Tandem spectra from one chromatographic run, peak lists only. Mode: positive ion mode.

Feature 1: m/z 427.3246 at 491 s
tall at m/z 427.3291	418.3235.
medium at m/z 264.2675	162.9475.
short at m/z 406.3318	340.2287	334.2261	295.2059	222.0215	185.1189	184.0724	118.9223	101.1132	100.1145	86.0968.

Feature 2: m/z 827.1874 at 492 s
tall at m/z 827.1864	816.7010	815.6987	779.6046	778.6071	184.0731.
medium at m/z 655.6165	654.6102.
short at m/z 817.6990.

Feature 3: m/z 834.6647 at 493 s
tall at m/z 693.6168	474.3710	361.2751.
medium at m/z 816.6287	805.1361	484.2822.
short at m/z 831.9691	632.6325	614.6259	548.4082	389.3806	376.3944	269.2271	203.1803	184.0741.

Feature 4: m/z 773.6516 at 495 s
tall at m/z 773.6462	632.6321.
medium at m/z 755.6404	614.6208.
short at m/z 712.6010	264.2690	184.0727.

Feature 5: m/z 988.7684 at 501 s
tall at m/z 988.7704	308.2952.
medium at m/z 609.5209	583.5070	282.2785.
short at m/z 971.6155	970.7552	953.6040	930.7360	928.7020	928.6652	907.4879	903.6844	748.5261	722.5128	720.4952	707.4803	706.4777	611.5398	561.5270	330.2750	310.3070	280.2618	279.2658	184.0737.

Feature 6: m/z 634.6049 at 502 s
tall at m/z 634.6100	616.6010	262.2517.
medium at m/z 598.5894	264.2682	248.2380.
short at m/z 604.5945	586.5811	280.2608	252.2693	250.2552.

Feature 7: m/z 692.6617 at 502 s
tall at m/z 692.6586.
medium at m/z 674.6395	593.5970	454.4149.
short at m/z 675.6522	675.5505	657.5759	657.5419	616.5959	594.5094	593.6179	577.5186	491.4041	433.3301	421.3303	414.2767	413.2762	412.4145	397.3398	397.3218	395.3558	395.3148	394.4118	393.2970	369.3448	339.2747	337.2765	327.3397	309.3190	298.2789	280.2507	264.2712	263.2376	262.2503	88.1120	59.0646.

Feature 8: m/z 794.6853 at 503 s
tall at m/z 794.6807.
medium at m/z 264.2685	184.0724.
short at m/z 792.1713	759.6442	735.5251	632.6253	616.6299	614.6283	614.5806	605.6213	605.5521	603.5252	602.6362	563.4809	563.4561	535.4488	494.3903	132.1399	100.1147.

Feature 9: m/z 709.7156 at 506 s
tall at m/z 709.7142	604.6000	88.1136.
medium at m/z 622.6088	264.2680.
short at m/z 586.5930	236.2370.

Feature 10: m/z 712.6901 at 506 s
tall at m/z 694.6890	694.5334	654.6628	625.6069	607.6137	606.6205	606.5930	88.1131.
medium at m/z 677.5634	654.6178	646.6165	644.5903	625.6440	605.5939	481.4279	369.3551	369.3388	282.2838	264.2615	100.1140	89.1189	88.0777	59.0633.
short at m/z 694.5853	266.2701	81.0733.

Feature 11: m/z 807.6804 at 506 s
tall at m/z 807.6821.
medium at m/z 790.5320	747.5974	747.5373	510.4245	184.0720.
short at m/z 790.6768	790.5875	772.6890	772.6420	748.5341	748.4924	747.6228	745.4894	712.3399	687.5284	645.6102	645.5825	644.5760	624.5682	624.5320	618.5247	590.4713	589.4908	509.4202	494.4265	492.3966	431.3465	430.3270	387.2828	308.2870	306.2789	185.0795	101.1096	100.1157	59.0665.

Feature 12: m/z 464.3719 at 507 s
tall at m/z 464.3677	434.3295	74.0981.
medium at m/z 434.8358	162.9463	88.1129.
short at m/z 447.3549	447.1146	431.0870	425.3243	264.2769.

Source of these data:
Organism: Homo sapiens
Treatment: rest
Method: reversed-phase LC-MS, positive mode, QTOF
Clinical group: healthy control
Material: plasma
Title: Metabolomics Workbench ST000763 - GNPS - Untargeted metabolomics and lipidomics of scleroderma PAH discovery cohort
